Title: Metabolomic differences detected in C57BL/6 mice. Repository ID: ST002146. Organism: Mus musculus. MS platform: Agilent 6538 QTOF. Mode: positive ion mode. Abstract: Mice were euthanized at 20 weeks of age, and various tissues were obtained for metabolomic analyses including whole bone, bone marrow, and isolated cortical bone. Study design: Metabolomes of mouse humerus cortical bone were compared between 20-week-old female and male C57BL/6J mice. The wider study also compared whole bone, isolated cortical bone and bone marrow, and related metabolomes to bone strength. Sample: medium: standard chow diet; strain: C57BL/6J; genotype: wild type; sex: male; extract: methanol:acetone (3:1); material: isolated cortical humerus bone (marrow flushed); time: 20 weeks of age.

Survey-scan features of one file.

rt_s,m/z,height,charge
258,139.910,1.6e3,-
258,568.869,1.6e3,-
258,1135.688,1.3e3,-
259,384.960,7.2e3,-
259,863.417,3.2e3,-
259,443.203,3.1e3,-
259,610.962,2.7e3,-
259,435.215,2.6e3,-
259,533.832,2.1e3,-
259,702.924,2.0e3,-
259,898.763,1.8e3,-
259,406.993,1.7e3,-
259,867.810,1.6e3,1
259,1067.695,1.5e3,-
259,622.874,1.3e3,-
260,311.898,6.0e3,-
260,253.939,5.3e3,-
260,468.920,4.1e3,-
260,594.865,2.8e3,-
260,615.915,2.6e3,-
260,683.903,2.4e3,-
260,746.824,2.1e3,-
260,730.839,1.9e3,-
260,941.749,1.9e3,-
260,951.774,1.9e3,-
260,890.737,1.7e3,-
260,510.910,1.7e3,-
260,161.106,1.6e3,-
260,856.792,1.4e3,-
260,1021.754,1.4e3,-
260,578.892,1.3e3,-
262,384.967,8.3e3,-
262,116.102,6.3e3,-
262,620.870,3.6e3,-
262,536.914,3.5e3,-
262,484.899,3.5e3,-
262,452.950,2.9e3,-
262,610.842,2.8e3,-
262,563.903,2.4e3,-
262,710.412,2.3e3,2
262,882.788,2.1e3,1
262,395.858,2.0e3,-
262,259.887,1.9e3,-
262,573.815,1.9e3,-
262,694.934,1.9e3,-
262,596.869,1.7e3,-
262,762.799,1.7e3,-
262,499.886,1.7e3,-
262,899.769,1.7e3,1
262,830.786,1.7e3,-
262,480.948,1.6e3,-
262,500.874,1.6e3,-
262,343.848,1.6e3,-
262,520.934,1.5e3,-
262,460.897,1.5e3,-
262,858.779,1.5e3,-
262,877.837,1.4e3,-
262,993.759,1.4e3,-
262,732.843,1.3e3,-
263,654.379,8.5e3,2
263,237.966,4.3e3,-
263,785.344,4.3e3,-
263,106.952,3.7e3,-
263,769.374,3.2e3,-
263,814.805,2.4e3,-
263,669.375,2.2e3,-
263,378.160,2.1e3,-
263,1301.739,2.1e3,1
263,893.812,2.0e3,-
263,678.837,1.9e3,-
263,704.843,1.7e3,-
263,418.908,1.7e3,-
263,366.896,1.7e3,-
263,1010.726,1.5e3,-
263,1026.706,1.4e3,-
263,895.809,1.3e3,-
263,992.762,1.3e3,-
263,1036.740,1.3e3,-
263,1052.712,1.3e3,-
264,416.910,5.6e3,-
264,525.891,3.8e3,-
264,604.899,3.2e3,-
264,536.906,3.0e3,-
264,552.883,2.7e3,-
264,588.926,2.4e3,-
264,371.172,2.3e3,-
264,568.861,2.1e3,-
264,746.938,2.1e3,-
264,678.828,2.1e3,-
264,746.814,1.8e3,-
264,657.907,1.8e3,-
264,887.764,1.6e3,-
264,916.745,1.6e3,-
264,924.777,1.5e3,-
264,748.811,1.5e3,-
264,942.746,1.4e3,-
264,1009.732,1.4e3,-
266,327.877,4.3e3,-
266,151.126,4.1e3,-
266,531.833,3.3e3,-
266,447.872,2.5e3,-
266,305.154,2.4e3,-
266,882.801,2.4e3,-
266,699.875,2.4e3,-
266,323.928,2.2e3,-
266,966.749,1.7e3,-
266,787.802,1.7e3,-
266,866.818,1.6e3,-
266,652.397,1.5e3,-
266,1003.780,1.5e3,-
266,925.772,1.5e3,-
267,269.917,4.6e3,-
267,405.892,3.4e3,-
267,660.881,2.6e3,2
267,738.455,2.4e3,-
267,144.133,2.3e3,-
267,234.891,2.2e3,-
267,636.847,2.2e3,-
267,719.824,2.1e3,-
267,373.945,1.9e3,-
267,463.851,1.8e3,-
267,982.741,1.7e3,-
267,873.765,1.6e3,-
267,517.859,1.5e3,-
267,767.744,1.5e3,-
267,947.701,1.5e3,-
267,661.873,1.5e3,-
267,635.865,1.5e3,-
267,567.874,1.4e3,-
267,1110.678,1.4e3,-
267,753.768,1.2e3,-
268,668.367,5.1e3,2
268,741.378,4.9e3,-
268,389.916,3.2e3,-
268,746.444,3.2e3,1
268,368.871,2.8e3,-
268,735.802,2.7e3,-
268,599.821,2.7e3,-
268,667.810,2.5e3,-
268,285.888,2.5e3,-
268,625.828,2.3e3,-
268,266.840,2.2e3,-
268,913.751,2.0e3,1
268,390.170,2.0e3,-
268,939.759,1.9e3,1
268,986.698,1.5e3,-
268,983.728,1.5e3,-
268,813.802,1.4e3,-
268,908.802,1.4e3,-
268,1108.683,1.3e3,-
268,772.821,1.3e3,-
270,473.874,3.6e3,-
270,457.900,3.1e3,-
270,677.832,2.4e3,-
270,651.837,2.4e3,-
270,751.774,2.3e3,-
270,819.756,2.1e3,-
270,583.847,2.1e3,-
270,871.772,2.1e3,-
270,609.854,2.0e3,-
270,421.867,2.0e3,-
270,955.736,1.8e3,1
270,862.741,1.8e3,1
270,547.808,1.8e3,-
270,898.775,1.8e3,-
270,897.779,1.7e3,-
270,987.686,1.7e3,-
270,972.710,1.7e3,-
270,244.921,1.7e3,-
270,997.710,1.7e3,1
270,708.800,1.6e3,-
270,505.829,1.6e3,-
270,1065.708,1.5e3,1
270,1029.663,1.3e3,-
270,1077.728,1.3e3,-
271,232.891,5.5e3,-
271,541.866,4.2e3,-
271,135.102,3.7e3,-
271,174.934,3.5e3,-
271,557.841,3.3e3,-
271,158.959,3.1e3,-
271,378.897,3.0e3,-
271,659.317,2.9e3,-
271,446.879,2.9e3,-
271,260.892,2.9e3,-
271,489.852,2.5e3,-
271,724.778,2.4e3,-
271,593.873,2.3e3,-
271,803.783,2.3e3,-
271,903.719,2.1e3,-
271,887.744,2.1e3,1
271,339.900,2.1e3,-
271,742.743,1.9e3,-
271,709.791,1.9e3,-
271,745.826,1.8e3,-
271,355.876,1.7e3,-
271,802.788,1.7e3,-
271,929.733,1.7e3,-
271,930.723,1.7e3,-
271,971.708,1.7e3,-
